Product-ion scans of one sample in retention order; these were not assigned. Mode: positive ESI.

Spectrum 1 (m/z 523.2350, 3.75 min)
peak 133.087 100; peak 177.113 39; peak 102.068 25; peak 433.156 13; peak 131.070 10; peak 221.141 10; peak 155.098 9; peak 465.184 9; peak 252.174 8; peak 287.706 7

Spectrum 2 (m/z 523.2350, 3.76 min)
peak 514.734 100; peak 458.813 72; peak 444.014 39; peak 465.153 32; peak 415.059 22; peak 505.390 15; peak 504.710 7; peak 513.802 7; peak 415.861 7; peak 463.210 6

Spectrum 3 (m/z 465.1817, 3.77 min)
peak 433.111 100; peak 387.162 63; peak 409.108 33; peak 331.131 4; peak 377.087 3; peak 408.343 2; peak 387.839 2

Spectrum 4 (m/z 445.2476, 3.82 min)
peak 428.288 100; peak 427.299 58; peak 436.844 17; peak 429.125 12; peak 387.322 5; peak 313.216 5; peak 426.520 5; peak 385.202 5; peak 315.189 3; peak 410.244 3

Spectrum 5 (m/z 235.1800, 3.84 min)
peak 86.113 100; peak 217.175 17; peak 207.175 3; peak 189.211 3; peak 193.172 2; peak 175.162 2; peak 177.196 2

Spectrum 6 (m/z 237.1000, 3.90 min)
peak 194.122 100; peak 219.138 78; peak 86.080 36; peak 87.097 25; peak 179.090 14; peak 191.091 14; peak 177.171 12; peak 209.143 9; peak 220.039 9; peak 167.187 8

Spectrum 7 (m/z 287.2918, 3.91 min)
peak 147.093 100; peak 269.154 27; peak 128.040 12; peak 245.045 12; peak 104.084 11; peak 241.231 4; peak 259.227 4; peak 227.196 3; peak 201.098 3; peak 179.156 3

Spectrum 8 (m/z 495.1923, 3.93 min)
peak 439.108 100; peak 369.205 12; peak 439.871 3; peak 433.982 2

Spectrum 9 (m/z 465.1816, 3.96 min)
peak 433.153 100; peak 387.197 65; peak 409.127 39; peak 331.132 4; peak 377.080 3

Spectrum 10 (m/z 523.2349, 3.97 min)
peak 514.755 100; peak 465.137 44; peak 506.209 12; peak 505.470 11; peak 463.274 6; peak 393.385 5; peak 458.773 3; peak 464.175 3; peak 295.292 3; peak 285.828 3

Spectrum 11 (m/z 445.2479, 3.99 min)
peak 428.337 100; peak 427.295 42; peak 445.250 11; peak 436.743 4; peak 315.304 3

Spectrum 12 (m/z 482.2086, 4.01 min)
peak 465.195 100; peak 464.395 20; peak 440.011 18; peak 473.082 9; peak 283.151 8; peak 297.144 7; peak 183.172 6; peak 447.262 6; peak 425.154 4; peak 426.104 4

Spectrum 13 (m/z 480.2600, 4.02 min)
peak 463.166 100; peak 424.131 71; peak 407.103 46; peak 133.087 44; peak 369.185 36; peak 180.043 19; peak 177.113 18; peak 313.121 13; peak 179.048 12; peak 195.043 11

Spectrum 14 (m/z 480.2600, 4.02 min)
peak 463.175 100; peak 471.928 75; peak 471.166 51; peak 400.273 12; peak 424.144 12; peak 462.492 9; peak 425.075 7; peak 419.148 6; peak 464.166 4; peak 409.081 4

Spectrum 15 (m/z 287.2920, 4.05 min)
peak 287.295 100; peak 147.058 19; peak 128.083 2; peak 104.043 2; peak 269.138 1

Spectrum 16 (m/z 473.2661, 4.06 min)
peak 467.433 100; peak 425.405 25; peak 455.231 13; peak 360.203 3; peak 409.411 3; peak 419.851 3; peak 427.497 3; peak 417.280 2; peak 359.213 2; peak 329.245 2

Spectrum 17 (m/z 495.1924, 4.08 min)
peak 439.141 100; peak 369.246 12; peak 439.839 3

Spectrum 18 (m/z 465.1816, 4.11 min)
peak 433.189 100; peak 387.216 66; peak 409.166 34; peak 331.178 4; peak 377.157 3; peak 433.871 2

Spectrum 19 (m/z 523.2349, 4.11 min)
peak 465.240 100; peak 505.358 10; peak 514.129 7; peak 514.982 7; peak 463.338 5; peak 511.575 5; peak 468.553 4; peak 506.188 4; peak 415.363 4; peak 487.169 3

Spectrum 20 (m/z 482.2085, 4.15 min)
peak 465.122 100; peak 447.387 9; peak 297.165 8; peak 439.997 7; peak 183.155 7; peak 420.233 5; peak 473.054 4; peak 463.346 3; peak 425.156 3; peak 423.110 3

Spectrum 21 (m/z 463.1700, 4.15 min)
peak 407.104 100; peak 463.167 30; peak 351.041 21; peak 275.009 14

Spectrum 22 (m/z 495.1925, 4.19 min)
peak 439.113 100; peak 369.187 12; peak 439.827 3

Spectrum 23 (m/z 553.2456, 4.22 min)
peak 133.086 100; peak 495.192 68; peak 439.130 27; peak 177.113 27; peak 102.068 17; peak 369.185 16; peak 124.081 14; peak 134.091 9; peak 435.272 7; peak 319.172 6

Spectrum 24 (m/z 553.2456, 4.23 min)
peak 480.982 100; peak 495.171 51; peak 544.055 27; peak 481.808 15; peak 466.501 10; peak 544.938 8; peak 535.270 7; peak 472.442 5; peak 465.298 5; peak 493.307 3

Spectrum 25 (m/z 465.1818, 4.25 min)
peak 433.213 100; peak 387.214 62; peak 409.146 55; peak 331.170 4; peak 377.131 3

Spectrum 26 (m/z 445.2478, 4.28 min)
peak 429.260 100; peak 428.274 94; peak 427.375 64; peak 387.195 51; peak 385.206 49; peak 436.934 34; peak 371.128 29; peak 410.756 23; peak 383.434 20; peak 191.117 20

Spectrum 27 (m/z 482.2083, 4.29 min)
peak 465.159 100; peak 440.149 13; peak 464.349 8; peak 297.132 6; peak 425.106 2

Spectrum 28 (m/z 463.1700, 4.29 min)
peak 407.104 100; peak 463.167 25; peak 351.041 22; peak 275.009 12

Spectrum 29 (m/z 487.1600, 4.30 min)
peak 482.087 100; peak 439.992 70; peak 414.922 63; peak 477.805 20; peak 478.495 17; peak 400.773 10; peak 415.890 10; peak 482.837 7; peak 476.371 7; peak 469.383 6

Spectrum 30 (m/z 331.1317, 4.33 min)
peak 275.053 100; peak 175.030 67; peak 231.057 44; peak 83.045 10; peak 313.189 10; peak 227.025 9; peak 181.034 7; peak 301.287 2; peak 271.159 2

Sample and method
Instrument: LTQ Velos ETD
Run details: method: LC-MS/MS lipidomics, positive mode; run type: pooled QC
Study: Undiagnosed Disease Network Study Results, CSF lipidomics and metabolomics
